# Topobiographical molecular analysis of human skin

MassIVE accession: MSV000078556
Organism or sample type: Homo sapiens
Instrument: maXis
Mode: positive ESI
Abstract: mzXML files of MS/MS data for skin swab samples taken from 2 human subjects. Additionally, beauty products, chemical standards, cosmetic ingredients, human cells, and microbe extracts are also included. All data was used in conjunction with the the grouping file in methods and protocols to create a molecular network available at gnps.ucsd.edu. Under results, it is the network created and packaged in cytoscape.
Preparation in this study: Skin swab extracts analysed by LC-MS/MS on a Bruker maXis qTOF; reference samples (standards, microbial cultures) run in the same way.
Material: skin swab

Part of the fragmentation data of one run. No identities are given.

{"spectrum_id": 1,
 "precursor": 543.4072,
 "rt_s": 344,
 "ions": [[90.057, 0.147], [143.016, 0.076], [194.130, 0.073], [205.092, 0.073], [271.796, 0.090], [272.219, 1.000], [273.225, 0.150], [337.106, 0.130], [353.192, 0.071], [365.239, 0.076], [463.358, 0.076], [483.319, 0.071], [507.349, 0.071], [510.017, 0.079]]}

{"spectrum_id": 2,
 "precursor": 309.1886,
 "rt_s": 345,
 "ions": [[95.050, 0.078], [110.104, 0.071], [123.046, 0.224], [126.096, 0.075], [135.113, 0.114], [151.068, 0.071], [171.102, 0.075], [193.120, 1.000], [194.121, 0.205], [198.041, 0.075], [215.182, 0.078], [267.152, 0.078], [273.181, 0.127], [291.187, 0.198]]}

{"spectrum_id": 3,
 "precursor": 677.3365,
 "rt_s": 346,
 "ions": [[105.033, 0.104], [123.078, 0.056], [125.058, 0.052], [141.054, 0.050], [149.059, 0.090], [163.074, 0.128], [298.084, 0.050], [337.105, 0.638], [338.104, 0.122], [343.159, 0.110], [365.135, 1.000], [366.134, 0.198], [367.140, 0.094], [409.251, 0.076]]}

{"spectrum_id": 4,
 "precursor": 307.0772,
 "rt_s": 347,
 "ions": [[135.079, 0.083], [153.089, 0.157], [163.073, 0.469], [164.079, 0.096], [165.089, 0.181], [179.104, 0.074], [212.075, 0.057], [219.133, 0.091], [245.187, 0.174], [263.200, 0.059], [285.030, 0.057], [289.151, 0.078], [291.193, 1.000], [292.201, 0.176]]}

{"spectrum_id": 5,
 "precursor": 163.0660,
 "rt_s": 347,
 "ions": [[91.051, 0.043], [105.032, 1.000], [106.035, 0.190]]}

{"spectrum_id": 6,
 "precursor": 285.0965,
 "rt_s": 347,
 "ions": [[98.982, 0.067], [103.075, 0.090], [105.032, 0.428], [113.095, 0.064], [117.088, 0.064], [135.120, 0.062], [149.012, 0.067], [156.081, 0.070], [163.073, 1.000], [164.077, 0.227], [182.181, 0.064], [217.192, 0.101], [221.119, 0.078], [235.211, 0.067]]}

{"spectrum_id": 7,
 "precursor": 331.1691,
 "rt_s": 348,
 "ions": [[104.889, 0.043], [105.032, 0.290], [109.099, 0.055], [149.058, 1.000], [150.061, 0.136], [266.065, 0.041], [289.153, 0.074], [312.255, 0.047]]}

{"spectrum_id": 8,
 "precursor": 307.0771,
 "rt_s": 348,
 "ions": [[105.066, 0.133], [107.090, 0.193], [116.053, 0.163], [153.088, 0.133], [163.074, 1.000], [164.077, 0.319], [203.107, 0.139], [205.155, 0.223], [209.150, 0.133], [247.085, 0.133], [264.999, 0.139], [273.188, 0.151], [289.213, 0.145], [291.190, 0.265]]}

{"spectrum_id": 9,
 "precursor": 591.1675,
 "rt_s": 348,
 "ions": [[105.035, 0.100], [105.070, 0.079], [106.028, 0.103], [117.023, 0.079], [141.117, 0.093], [163.072, 0.148], [255.248, 0.089], [279.185, 0.082], [289.267, 0.082], [307.093, 1.000], [308.098, 0.368], [337.101, 0.137], [403.137, 0.086], [589.394, 0.151]]}

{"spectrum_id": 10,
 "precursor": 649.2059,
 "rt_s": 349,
 "ions": [[149.059, 0.097], [149.131, 0.059], [150.064, 0.046], [241.215, 0.044], [245.067, 0.048], [333.133, 0.042], [337.104, 1.000], [337.200, 0.049], [338.105, 0.218], [339.107, 0.042], [365.137, 0.365], [366.143, 0.070], [465.702, 0.044], [611.367, 0.049]]}

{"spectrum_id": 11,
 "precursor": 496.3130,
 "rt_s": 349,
 "ions": [[104.106, 0.778], [124.999, 0.545], [127.072, 0.144], [151.106, 0.180], [167.107, 0.180], [184.072, 1.000], [204.148, 0.156], [262.105, 0.144], [290.160, 0.144], [310.209, 0.150], [316.180, 0.144], [446.338, 0.144], [478.316, 0.437], [479.338, 0.210]]}

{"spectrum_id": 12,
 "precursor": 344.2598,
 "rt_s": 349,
 "ions": [[105.031, 0.525], [106.034, 0.149], [106.048, 0.341], [107.054, 0.076], [145.059, 0.061], [163.073, 1.000], [164.080, 0.268], [213.122, 0.076], [227.122, 0.070], [245.026, 0.067], [284.120, 0.070], [298.273, 0.082], [303.238, 0.067], [342.350, 0.087]]}

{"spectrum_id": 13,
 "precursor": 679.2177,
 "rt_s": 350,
 "ions": [[188.100, 0.044], [212.148, 0.042], [282.143, 0.046], [297.240, 0.047], [337.103, 0.629], [338.109, 0.117], [339.107, 0.047], [353.260, 0.042], [365.134, 1.000], [365.220, 0.052], [366.137, 0.249], [373.073, 0.044], [439.710, 0.047], [550.784, 0.047]]}

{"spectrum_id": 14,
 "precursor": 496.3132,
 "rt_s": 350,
 "ions": [[104.106, 0.817], [105.104, 0.143], [106.114, 0.118], [123.083, 0.090], [124.998, 0.720], [163.085, 0.158], [184.072, 1.000], [204.077, 0.090], [261.105, 0.093], [283.139, 0.097], [472.246, 0.090], [478.324, 0.574], [479.326, 0.093], [494.383, 0.093]]}

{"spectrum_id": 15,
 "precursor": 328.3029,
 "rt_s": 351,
 "ions": [[149.060, 0.071], [269.210, 0.044], [280.297, 0.125], [285.277, 0.160], [286.281, 0.146], [292.294, 0.047], [303.282, 0.047], [310.309, 1.000], [311.313, 0.181]]}

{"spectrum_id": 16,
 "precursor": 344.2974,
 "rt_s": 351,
 "ions": [[95.083, 0.109], [105.032, 0.291], [106.037, 0.148], [106.084, 0.133], [115.055, 0.055], [133.080, 0.055], [163.073, 1.000], [164.078, 0.088], [207.124, 0.055], [218.076, 0.067], [239.143, 0.052], [283.262, 0.214], [284.267, 0.095], [305.169, 0.069]]}

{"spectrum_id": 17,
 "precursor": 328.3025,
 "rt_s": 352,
 "ions": [[105.033, 0.041], [149.063, 0.059], [280.300, 0.075], [285.276, 0.175], [286.279, 0.057], [292.297, 0.049], [293.290, 0.043], [303.289, 0.067], [310.308, 1.000], [311.311, 0.203]]}

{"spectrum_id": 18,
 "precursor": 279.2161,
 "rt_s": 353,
 "ions": [[95.084, 0.619], [109.100, 0.839], [121.099, 0.542], [123.116, 1.000], [135.115, 0.382], [137.132, 0.627], [147.115, 0.542], [149.131, 0.932], [151.112, 0.424], [173.131, 0.432], [209.152, 0.847], [223.169, 0.432], [261.217, 0.509], [277.212, 0.551]]}

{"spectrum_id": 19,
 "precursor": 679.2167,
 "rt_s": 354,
 "ions": [[335.185, 0.048], [337.103, 1.000], [338.106, 0.215], [339.105, 0.043], [365.134, 0.833], [366.137, 0.162]]}

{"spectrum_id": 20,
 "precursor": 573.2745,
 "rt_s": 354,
 "ions": [[151.072, 0.117], [156.098, 0.105], [163.075, 0.109], [233.074, 0.125], [313.271, 1.000], [314.277, 0.414], [365.132, 0.523], [366.129, 0.125], [401.286, 0.109], [404.203, 0.129], [464.244, 0.117], [537.283, 0.133], [555.289, 0.176], [555.398, 0.141]]}

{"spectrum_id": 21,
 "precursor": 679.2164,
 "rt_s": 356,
 "ions": [[337.103, 1.000], [338.109, 0.281], [365.135, 0.881], [366.136, 0.182]]}

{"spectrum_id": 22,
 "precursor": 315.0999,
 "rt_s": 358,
 "ions": [[84.078, 0.078], [105.034, 0.199], [147.122, 0.068], [149.059, 1.000], [150.064, 0.127], [157.054, 0.078], [165.077, 0.068], [201.044, 0.134], [201.086, 0.068], [243.147, 0.075], [278.223, 0.075], [298.153, 0.072], [303.162, 0.068], [313.168, 0.134]]}

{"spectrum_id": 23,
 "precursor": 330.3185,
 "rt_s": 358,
 "ions": [[105.032, 0.208], [149.058, 1.000], [150.062, 0.103], [294.315, 0.098], [295.315, 0.040], [312.324, 0.403], [313.329, 0.125]]}

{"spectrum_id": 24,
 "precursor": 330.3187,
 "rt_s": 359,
 "ions": [[105.032, 0.235], [106.038, 0.081], [123.115, 0.056], [127.074, 0.057], [149.058, 1.000], [150.061, 0.102], [169.192, 0.061], [253.211, 0.057], [268.303, 0.065], [282.316, 0.070], [294.313, 0.081], [312.324, 0.802], [313.328, 0.235], [328.317, 0.054]]}

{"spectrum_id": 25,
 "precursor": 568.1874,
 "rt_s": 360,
 "ions": [[105.033, 0.215], [149.058, 1.000], [150.062, 0.123], [193.084, 0.535], [194.087, 0.064], [341.100, 0.545], [342.103, 0.088], [385.128, 0.063]]}

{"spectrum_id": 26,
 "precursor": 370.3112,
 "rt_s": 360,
 "ions": [[106.084, 1.000], [107.092, 0.394], [115.085, 0.318], [139.110, 0.455], [141.129, 0.349], [161.127, 0.349], [186.004, 0.545], [305.253, 0.349], [308.740, 0.333], [309.277, 0.530], [310.282, 0.333], [332.154, 0.349], [353.254, 0.425], [355.116, 0.318]]}

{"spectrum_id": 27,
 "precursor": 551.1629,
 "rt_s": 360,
 "ions": [[105.033, 0.191], [106.035, 0.097], [149.058, 1.000], [150.062, 0.084], [193.084, 0.376], [194.088, 0.090], [209.161, 0.041], [337.100, 0.041], [341.098, 0.122]]}

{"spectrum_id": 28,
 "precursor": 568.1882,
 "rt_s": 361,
 "ions": [[105.032, 0.361], [106.036, 0.050], [149.058, 1.000], [150.062, 0.176], [193.085, 0.564], [194.089, 0.082], [341.100, 0.497], [342.104, 0.156]]}

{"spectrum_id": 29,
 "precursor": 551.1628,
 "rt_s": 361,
 "ions": [[105.032, 0.324], [106.035, 0.052], [114.091, 0.048], [134.024, 0.048], [149.059, 1.000], [150.063, 0.048], [176.154, 0.058], [193.085, 0.396], [193.126, 0.050], [341.107, 0.170], [351.143, 0.052], [471.313, 0.046], [497.367, 0.070], [526.990, 0.054]]}

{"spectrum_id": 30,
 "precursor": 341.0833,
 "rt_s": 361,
 "ions": [[105.032, 0.519], [135.076, 0.042], [162.978, 0.044], [163.074, 1.000], [164.079, 0.105], [165.036, 0.040], [184.094, 0.048], [193.131, 0.055], [231.086, 0.050], [251.236, 0.042], [255.156, 0.050], [258.246, 0.042], [339.113, 0.059]]}

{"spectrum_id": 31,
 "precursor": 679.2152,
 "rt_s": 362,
 "ions": [[163.078, 0.107], [319.190, 0.049], [335.212, 0.049], [337.103, 0.748], [337.204, 0.076], [338.105, 0.103], [362.124, 0.060], [365.134, 1.000], [366.137, 0.248], [367.143, 0.046], [677.328, 0.053]]}

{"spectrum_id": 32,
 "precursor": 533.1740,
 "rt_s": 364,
 "ions": [[105.032, 0.102], [163.074, 0.147], [362.127, 1.000], [363.129, 0.115], [381.099, 0.071], [399.109, 0.120], [503.136, 0.104], [504.140, 0.053]]}

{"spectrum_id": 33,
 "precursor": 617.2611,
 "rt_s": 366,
 "ions": [[105.035, 1.000], [106.033, 0.519], [145.046, 0.461], [169.111, 0.442], [205.027, 0.481], [205.095, 0.461], [273.303, 0.558], [281.142, 0.442], [326.102, 0.442], [435.231, 0.731], [445.188, 0.481], [445.734, 0.500], [449.216, 0.461], [454.359, 0.461]]}

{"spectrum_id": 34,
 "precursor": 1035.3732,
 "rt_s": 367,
 "ions": [[105.034, 0.178], [163.075, 0.158], [351.129, 0.273], [369.138, 0.225], [387.144, 0.281], [405.160, 0.411], [423.173, 0.166], [424.182, 0.158], [571.237, 0.182], [693.276, 1.000], [694.276, 0.692], [695.274, 0.190], [711.282, 0.241], [712.284, 0.253]]}

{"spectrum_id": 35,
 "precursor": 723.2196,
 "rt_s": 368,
 "ions": [[381.108, 1.000], [382.112, 0.219], [383.108, 0.115]]}

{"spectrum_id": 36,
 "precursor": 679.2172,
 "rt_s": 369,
 "ions": [[337.103, 0.376], [338.107, 0.083], [365.134, 1.000], [366.138, 0.167], [367.142, 0.059]]}

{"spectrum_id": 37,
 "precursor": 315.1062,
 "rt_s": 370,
 "ions": [[105.031, 0.382], [137.122, 0.065], [149.058, 1.000], [150.063, 0.226], [165.125, 0.059], [176.006, 0.076], [177.158, 0.071], [219.210, 0.062], [239.171, 0.062], [255.127, 0.068], [255.944, 0.059], [263.070, 0.065], [263.231, 0.076], [290.079, 0.062]]}

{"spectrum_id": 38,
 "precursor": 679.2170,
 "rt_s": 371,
 "ions": [[337.104, 0.452], [338.111, 0.089], [365.134, 1.000], [366.137, 0.286]]}

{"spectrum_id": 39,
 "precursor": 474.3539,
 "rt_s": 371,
 "ions": [[109.098, 0.250], [172.114, 1.000], [227.170, 0.260], [236.147, 0.660], [237.154, 0.280], [265.102, 0.330], [265.148, 0.250], [269.213, 0.240], [350.168, 0.260], [365.146, 0.290], [390.197, 0.240], [456.353, 0.340], [457.296, 0.270], [457.366, 0.240]]}

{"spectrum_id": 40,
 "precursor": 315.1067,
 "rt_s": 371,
 "ions": [[93.066, 0.114], [105.032, 0.488], [111.118, 0.098], [149.058, 1.000], [150.063, 0.211], [177.092, 0.102], [179.142, 0.134], [180.145, 0.118], [203.183, 0.118], [245.228, 0.195], [263.236, 0.146], [271.223, 0.106], [277.205, 0.102], [312.717, 0.142]]}

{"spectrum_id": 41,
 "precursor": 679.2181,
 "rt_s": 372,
 "ions": [[337.103, 0.351], [338.106, 0.110], [365.133, 1.000], [366.138, 0.235], [367.141, 0.045]]}

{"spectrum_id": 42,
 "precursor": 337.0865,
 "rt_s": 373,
 "ions": [[95.083, 0.056], [151.101, 0.053], [155.116, 0.056], [181.085, 0.058], [185.196, 0.076], [254.251, 0.053], [259.083, 0.053], [286.188, 0.058], [295.165, 0.071], [296.168, 0.060], [313.173, 0.100], [321.237, 0.087], [321.303, 0.084], [335.123, 1.000]]}

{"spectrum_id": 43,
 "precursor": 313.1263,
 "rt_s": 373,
 "ions": [[91.053, 0.501], [92.054, 0.081], [105.032, 0.357], [121.027, 0.072], [149.020, 0.959], [149.059, 1.000], [150.027, 0.116], [151.033, 0.075], [175.115, 0.075], [255.235, 0.072], [295.163, 0.078], [297.295, 0.072], [310.299, 0.072], [311.200, 0.078]]}

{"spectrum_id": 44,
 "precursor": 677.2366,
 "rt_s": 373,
 "ions": [[163.072, 0.076], [337.103, 0.277], [338.104, 0.081], [365.135, 1.000], [366.135, 0.236]]}

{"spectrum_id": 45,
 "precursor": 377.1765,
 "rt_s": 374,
 "ions": [[99.954, 0.080], [115.050, 0.073], [133.064, 0.067], [149.058, 0.131], [179.066, 0.067], [256.922, 0.070], [265.245, 0.070], [297.238, 1.000], [298.240, 0.165], [303.674, 0.073], [314.087, 0.067], [336.173, 0.080], [337.100, 0.275], [354.700, 0.086]]}

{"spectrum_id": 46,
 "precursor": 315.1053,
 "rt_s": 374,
 "ions": [[105.031, 0.366], [111.118, 0.134], [121.031, 0.086], [123.119, 0.074], [137.063, 0.083], [149.018, 0.069], [149.058, 1.000], [150.060, 0.174], [153.161, 0.066], [154.125, 0.066], [164.997, 0.066], [165.169, 0.086], [169.124, 0.080], [296.134, 0.071]]}

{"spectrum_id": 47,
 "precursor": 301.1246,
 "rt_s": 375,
 "ions": [[105.066, 0.300], [165.048, 0.343], [222.991, 0.329], [227.041, 0.329], [237.047, 0.329], [245.076, 1.000], [257.143, 0.329], [257.247, 0.329], [258.249, 0.557], [262.194, 0.329], [276.255, 0.329], [285.237, 0.343], [285.282, 0.757], [298.331, 0.371]]}

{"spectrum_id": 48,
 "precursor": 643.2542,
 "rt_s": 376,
 "ions": [[149.060, 0.147], [257.143, 0.069], [267.113, 0.048], [271.225, 0.043], [278.199, 0.046], [315.127, 0.053], [337.098, 0.074], [365.135, 1.000], [366.134, 0.356], [367.141, 0.089], [511.297, 0.046], [640.402, 0.046], [641.297, 0.045], [641.406, 0.059]]}

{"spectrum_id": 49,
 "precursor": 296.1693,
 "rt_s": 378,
 "ions": [[93.032, 0.104], [113.095, 0.114], [137.102, 0.121], [149.022, 1.000], [150.024, 0.197], [205.082, 0.180], [239.233, 0.183], [251.236, 0.156], [255.270, 0.111], [257.245, 0.439], [261.220, 0.125], [275.254, 0.242], [277.217, 0.253], [281.048, 0.135]]}

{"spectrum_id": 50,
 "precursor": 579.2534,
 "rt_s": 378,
 "ions": [[150.023, 0.078], [227.124, 0.078], [301.139, 1.000], [302.140, 0.224], [303.142, 0.104], [337.102, 0.090], [371.234, 0.125], [372.243, 0.061], [397.221, 0.065], [412.290, 0.073], [430.751, 0.061], [541.335, 0.108], [542.341, 0.055], [563.324, 0.082]]}

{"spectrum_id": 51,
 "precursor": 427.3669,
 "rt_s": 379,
 "ions": [[324.324, 1.000], [325.327, 0.259], [326.330, 0.053]]}

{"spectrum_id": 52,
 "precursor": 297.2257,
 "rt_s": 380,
 "ions": [[107.085, 0.190], [109.101, 0.286], [123.114, 0.431], [127.107, 0.196], [169.122, 1.000], [193.156, 0.148], [223.168, 0.154], [241.159, 0.141], [243.210, 0.183], [257.246, 0.460], [275.256, 0.170], [277.214, 0.151], [279.230, 0.884], [280.237, 0.158]]}

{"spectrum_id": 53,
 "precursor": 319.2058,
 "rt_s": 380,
 "ions": [[111.082, 0.564], [113.061, 0.641], [127.051, 0.667], [145.068, 0.667], [151.095, 1.000], [169.197, 0.538], [191.007, 0.949], [193.189, 0.564], [193.997, 0.641], [215.146, 0.615], [280.225, 0.641], [303.196, 0.590], [311.049, 0.564], [317.208, 0.667]]}

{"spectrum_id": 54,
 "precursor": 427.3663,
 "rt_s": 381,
 "ions": [[324.324, 1.000], [325.326, 0.181], [326.334, 0.075]]}

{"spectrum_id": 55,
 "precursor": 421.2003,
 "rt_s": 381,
 "ions": [[116.050, 0.057], [121.064, 0.044], [135.117, 0.040], [141.110, 0.042], [149.023, 0.044], [164.079, 0.042], [171.139, 0.040], [211.011, 0.049], [211.132, 0.049], [339.744, 0.053], [341.264, 1.000], [342.265, 0.232], [386.185, 0.047], [419.241, 0.049]]}

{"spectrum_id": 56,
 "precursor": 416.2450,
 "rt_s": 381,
 "ions": [[105.033, 0.089], [139.075, 0.068], [145.096, 0.063], [151.096, 0.390], [163.073, 0.134], [172.117, 0.084], [245.147, 0.063], [273.263, 0.063], [319.282, 1.000], [320.284, 0.149], [341.292, 0.060], [372.293, 0.068], [378.306, 0.071], [379.331, 0.073]]}

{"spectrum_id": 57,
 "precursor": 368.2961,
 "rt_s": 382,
 "ions": [[106.085, 1.000], [133.098, 0.044], [142.083, 0.066], [285.275, 0.043], [307.260, 0.144], [308.261, 0.061], [324.325, 0.070], [327.200, 0.042], [345.206, 0.061], [350.300, 0.087], [366.136, 0.384]]}

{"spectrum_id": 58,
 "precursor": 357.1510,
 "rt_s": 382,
 "ions": [[105.031, 0.563], [116.052, 0.064], [119.047, 0.119], [120.051, 0.043], [121.101, 0.047], [163.074, 1.000], [164.077, 0.072], [177.088, 0.269], [178.092, 0.066], [183.140, 0.045], [209.158, 0.053], [338.339, 0.132], [355.281, 0.062], [355.355, 0.066]]}

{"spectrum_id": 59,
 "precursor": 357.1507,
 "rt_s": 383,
 "ions": [[91.054, 0.072], [105.032, 0.500], [119.047, 0.297], [137.094, 0.061], [163.073, 1.000], [177.087, 0.248], [178.094, 0.070], [183.137, 0.122], [233.224, 0.061], [261.129, 0.061], [274.754, 0.077], [291.050, 0.103], [338.341, 0.385], [339.346, 0.115]]}

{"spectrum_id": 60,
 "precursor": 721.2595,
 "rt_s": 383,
 "ions": [[120.088, 0.136], [132.093, 0.142], [149.058, 0.227], [163.082, 0.142], [199.126, 0.159], [223.140, 0.159], [279.228, 0.142], [337.101, 0.182], [365.135, 0.523], [366.143, 0.216], [378.142, 0.142], [379.150, 1.000], [380.151, 0.176], [705.493, 0.188]]}

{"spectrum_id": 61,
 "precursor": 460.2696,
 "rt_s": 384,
 "ions": [[133.081, 0.083], [172.117, 0.086], [177.107, 0.107], [195.118, 0.073], [241.148, 0.125], [263.231, 0.073], [275.264, 0.086], [315.180, 0.336], [316.181, 0.080], [351.144, 0.073], [363.309, 1.000], [364.312, 0.404], [365.319, 0.125], [441.321, 0.131]]}

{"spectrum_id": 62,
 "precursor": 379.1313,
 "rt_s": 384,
 "ions": [[121.059, 0.538], [121.094, 0.589], [139.082, 0.666], [166.082, 0.538], [169.096, 0.615], [175.152, 0.615], [184.977, 0.564], [195.106, 0.564], [330.923, 0.641], [339.153, 1.000], [339.202, 0.744], [340.148, 0.538], [363.307, 0.897], [377.309, 0.846]]}

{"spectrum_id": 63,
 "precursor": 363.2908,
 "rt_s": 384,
 "ions": [[105.033, 0.822], [106.033, 0.276], [116.048, 0.276], [119.084, 0.138], [133.087, 0.158], [135.080, 0.138], [163.073, 1.000], [164.078, 0.625], [165.077, 0.145], [177.110, 0.158], [195.119, 0.204], [232.075, 0.158], [243.096, 0.158], [323.029, 0.145]]}

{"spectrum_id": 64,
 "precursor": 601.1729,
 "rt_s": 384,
 "ions": [[105.032, 0.333], [163.072, 0.325], [164.084, 0.228], [211.210, 0.195], [253.108, 0.236], [290.163, 0.203], [365.133, 1.000], [375.188, 0.203], [382.109, 0.195], [441.249, 0.211], [582.350, 0.203], [593.893, 0.244], [594.408, 0.407], [598.349, 0.293]]}

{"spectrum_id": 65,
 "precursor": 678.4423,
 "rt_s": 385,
 "ions": [[133.086, 0.048], [149.058, 0.070], [163.070, 0.053], [247.207, 0.048], [291.129, 0.048], [337.103, 0.555], [338.107, 0.234], [344.156, 0.064], [349.186, 0.058], [365.134, 1.000], [366.138, 0.258], [379.150, 0.127], [380.148, 0.076], [661.447, 0.199]]}

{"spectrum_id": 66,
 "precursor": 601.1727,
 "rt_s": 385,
 "ions": [[105.033, 0.364], [133.085, 0.278], [138.092, 0.179], [140.118, 0.179], [150.062, 0.199], [163.074, 0.258], [171.009, 0.172], [261.108, 0.324], [265.158, 0.285], [295.160, 0.172], [319.222, 0.238], [365.132, 1.000], [371.137, 0.344], [594.411, 0.245]]}

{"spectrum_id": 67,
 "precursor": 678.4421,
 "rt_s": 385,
 "ions": [[149.060, 0.045], [163.074, 0.087], [164.074, 0.053], [251.162, 0.043], [337.102, 0.526], [338.112, 0.050], [349.173, 0.080], [363.253, 0.062], [365.133, 1.000], [366.138, 0.347], [367.143, 0.063], [379.147, 0.053], [661.439, 0.140], [662.458, 0.089]]}

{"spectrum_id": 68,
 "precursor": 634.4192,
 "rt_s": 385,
 "ions": [[91.054, 0.362], [135.077, 0.208], [247.203, 0.354], [252.167, 0.200], [267.169, 0.185], [319.225, 0.408], [320.191, 0.185], [320.247, 0.192], [337.105, 0.693], [343.121, 0.192], [365.127, 0.269], [573.414, 0.185], [617.423, 1.000], [618.438, 0.462]]}

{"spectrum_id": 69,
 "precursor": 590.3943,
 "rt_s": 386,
 "ions": [[121.061, 0.134], [133.086, 0.224], [177.106, 0.299], [199.131, 0.144], [274.224, 0.134], [292.231, 0.164], [336.265, 0.154], [337.103, 0.139], [338.182, 0.139], [447.265, 0.299], [448.247, 0.169], [573.396, 1.000], [574.399, 0.607], [587.375, 0.154]]}

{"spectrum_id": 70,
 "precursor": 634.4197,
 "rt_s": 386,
 "ions": [[105.033, 0.282], [114.054, 0.203], [123.074, 0.188], [131.087, 0.196], [222.075, 0.188], [247.211, 0.268], [291.230, 0.203], [319.222, 0.225], [328.324, 0.239], [335.260, 0.225], [337.102, 1.000], [339.153, 0.369], [617.424, 0.601], [618.422, 0.304]]}

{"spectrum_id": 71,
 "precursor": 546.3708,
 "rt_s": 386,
 "ions": [[133.083, 0.369], [187.095, 0.155], [227.128, 0.144], [291.235, 0.208], [335.260, 0.235], [337.102, 0.219], [359.215, 0.139], [365.138, 0.139], [403.238, 0.208], [404.231, 0.348], [511.315, 0.166], [529.371, 1.000], [530.381, 0.684], [531.386, 0.160]]}

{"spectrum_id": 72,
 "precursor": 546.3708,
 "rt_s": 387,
 "ions": [[133.084, 0.111], [177.109, 0.122], [245.137, 0.086], [263.238, 0.088], [291.229, 0.113], [317.239, 0.082], [323.179, 0.138], [337.100, 0.109], [343.221, 0.077], [388.255, 0.073], [403.230, 0.202], [486.350, 0.095], [529.373, 1.000], [530.375, 0.297]]}

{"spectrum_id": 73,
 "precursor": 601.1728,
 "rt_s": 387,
 "ions": [[149.058, 0.357], [163.074, 0.314], [164.073, 0.457], [254.911, 0.178], [261.114, 0.357], [321.262, 0.178], [337.096, 0.221], [355.280, 0.186], [365.131, 1.000], [366.136, 0.264], [465.054, 0.178], [548.406, 0.178], [585.391, 0.171], [593.820, 0.171]]}

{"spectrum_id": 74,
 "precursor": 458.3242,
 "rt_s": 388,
 "ions": [[109.101, 0.074], [121.063, 0.186], [133.085, 0.269], [141.115, 0.077], [163.022, 0.096], [200.036, 0.084], [209.112, 0.108], [291.232, 0.195], [315.179, 1.000], [335.257, 0.111], [363.306, 0.087], [369.169, 0.118], [441.323, 0.573], [442.322, 0.180]]}

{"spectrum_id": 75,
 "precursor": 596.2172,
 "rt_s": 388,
 "ions": [[105.032, 0.502], [149.059, 0.445], [150.063, 0.116], [163.074, 1.000], [164.074, 0.141], [165.080, 0.075], [177.109, 0.065], [193.085, 0.162], [221.115, 0.097], [319.218, 0.067], [341.101, 0.300], [365.133, 0.082], [369.134, 0.154], [399.142, 0.103]]}

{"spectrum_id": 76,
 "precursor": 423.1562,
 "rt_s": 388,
 "ions": [[94.076, 0.418], [116.053, 0.564], [124.039, 0.473], [189.162, 0.436], [235.165, 0.400], [239.144, 0.709], [264.265, 0.418], [324.262, 0.418], [347.243, 0.400], [365.133, 0.818], [383.323, 0.418], [405.343, 0.400], [420.275, 1.000], [421.287, 0.473]]}

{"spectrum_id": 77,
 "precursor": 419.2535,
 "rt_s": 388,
 "ions": [[91.048, 0.079], [105.033, 0.532], [116.050, 0.094], [118.081, 0.069], [151.006, 0.073], [163.074, 1.000], [164.077, 0.199], [171.139, 0.076], [173.119, 0.069], [209.147, 0.076], [213.087, 0.069], [215.144, 0.085], [219.216, 0.069], [337.105, 0.103]]}

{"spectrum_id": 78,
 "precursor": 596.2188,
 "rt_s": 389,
 "ions": [[105.032, 0.408], [149.058, 0.454], [150.061, 0.069], [163.074, 1.000], [164.075, 0.089], [193.085, 0.211], [194.088, 0.069], [221.114, 0.206], [222.120, 0.046], [341.100, 0.335], [342.105, 0.074], [369.136, 0.061], [399.139, 0.066]]}

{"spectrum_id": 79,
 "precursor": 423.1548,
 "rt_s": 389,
 "ions": [[109.099, 0.343], [117.068, 0.343], [141.068, 0.507], [159.101, 0.343], [189.003, 0.343], [195.120, 0.358], [267.172, 0.343], [309.246, 0.373], [327.309, 0.343], [350.224, 0.358], [361.309, 0.388], [407.367, 0.522], [420.279, 1.000], [421.322, 0.552]]}

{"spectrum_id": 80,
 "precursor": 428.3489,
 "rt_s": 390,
 "ions": [[107.085, 0.658], [186.044, 0.816], [253.197, 1.000], [265.248, 0.632], [269.190, 0.632], [285.153, 0.605], [295.016, 0.737], [311.295, 0.605], [317.283, 0.605], [369.324, 0.869], [390.165, 0.632], [409.310, 0.632], [411.357, 0.711], [426.281, 0.658]]}

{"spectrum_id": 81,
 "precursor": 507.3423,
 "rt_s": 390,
 "ions": [[133.085, 0.063], [407.334, 0.095], [408.336, 0.063], [424.362, 0.283], [425.362, 0.097], [426.366, 0.078], [429.316, 1.000], [430.319, 0.273], [498.858, 0.070], [499.357, 0.053]]}

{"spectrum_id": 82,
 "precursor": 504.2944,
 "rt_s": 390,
 "ions": [[133.084, 0.083], [177.111, 0.056], [199.125, 0.062], [239.148, 0.069], [257.251, 0.053], [271.154, 0.044], [407.335, 1.000], [408.340, 0.411], [409.334, 0.054], [424.361, 0.312], [425.360, 0.067], [485.342, 0.059], [486.343, 0.067], [502.341, 0.044]]}

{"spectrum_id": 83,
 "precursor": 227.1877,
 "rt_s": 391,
 "ions": [[107.084, 0.214], [109.099, 0.291], [111.077, 0.149], [121.099, 0.485], [125.094, 0.231], [125.131, 0.152], [129.089, 0.149], [135.114, 0.456], [139.110, 0.234], [149.059, 0.244], [149.131, 0.323], [191.178, 1.000], [192.183, 0.234], [209.186, 0.393]]}

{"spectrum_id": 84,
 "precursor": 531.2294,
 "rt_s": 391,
 "ions": [[133.082, 0.301], [142.935, 0.626], [179.148, 0.301], [188.100, 0.289], [195.059, 0.410], [276.196, 0.361], [285.237, 0.313], [329.215, 1.000], [330.221, 0.410], [427.296, 0.458], [451.372, 0.313], [473.244, 0.313], [513.340, 0.397], [529.359, 0.891]]}

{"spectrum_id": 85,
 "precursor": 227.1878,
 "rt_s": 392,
 "ions": [[97.062, 0.171], [107.084, 0.275], [109.100, 0.338], [111.079, 0.195], [111.115, 0.191], [121.101, 0.330], [125.094, 0.419], [135.116, 0.622], [139.109, 0.332], [149.131, 0.285], [153.125, 0.318], [167.140, 0.152], [191.178, 1.000], [209.187, 0.588]]}

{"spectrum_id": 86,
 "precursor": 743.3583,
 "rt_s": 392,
 "ions": [[125.096, 0.089], [135.120, 0.071], [189.110, 0.142], [227.128, 0.121], [313.267, 0.103], [337.102, 0.140], [427.151, 0.229], [428.156, 0.095], [483.365, 1.000], [484.370, 0.537], [486.365, 0.084], [569.325, 0.087], [572.627, 0.082], [661.374, 0.074]]}

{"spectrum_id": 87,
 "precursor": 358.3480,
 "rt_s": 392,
 "ions": [[105.032, 0.293], [116.050, 0.050], [163.073, 1.000], [164.079, 0.111], [340.354, 0.209], [341.359, 0.069], [356.286, 0.043]]}

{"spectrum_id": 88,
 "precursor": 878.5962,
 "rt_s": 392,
 "ions": [[225.107, 0.460], [240.087, 0.560], [245.069, 0.480], [251.208, 0.540], [255.200, 0.540], [265.157, 0.460], [415.217, 0.540], [455.274, 0.520], [492.298, 0.520], [510.133, 0.460], [575.295, 0.660], [577.289, 0.480], [582.287, 0.460], [861.610, 1.000]]}

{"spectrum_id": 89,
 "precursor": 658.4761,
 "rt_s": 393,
 "ions": [[133.084, 0.581], [177.109, 0.371], [315.294, 0.204], [459.275, 0.290], [460.275, 0.253], [464.368, 0.235], [482.383, 0.259], [500.402, 0.204], [609.403, 0.198], [640.403, 0.204], [641.484, 1.000], [642.486, 0.519], [656.437, 0.222], [656.482, 0.235]]}

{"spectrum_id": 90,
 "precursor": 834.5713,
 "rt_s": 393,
 "ions": [[131.078, 0.443], [173.132, 0.443], [255.095, 0.443], [309.180, 0.377], [318.042, 0.443], [363.182, 0.393], [379.154, 0.377], [427.151, 0.508], [459.377, 0.426], [503.326, 0.492], [526.254, 0.426], [579.805, 0.393], [704.160, 0.393], [817.583, 1.000]]}

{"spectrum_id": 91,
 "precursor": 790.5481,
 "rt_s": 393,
 "ions": [[117.085, 0.295], [132.093, 0.321], [215.030, 0.308], [322.164, 0.308], [327.203, 0.308], [427.148, 0.334], [468.271, 0.308], [575.283, 0.308], [593.694, 0.295], [594.799, 0.295], [645.336, 0.295], [755.801, 0.321], [773.563, 1.000], [774.555, 0.500]]}
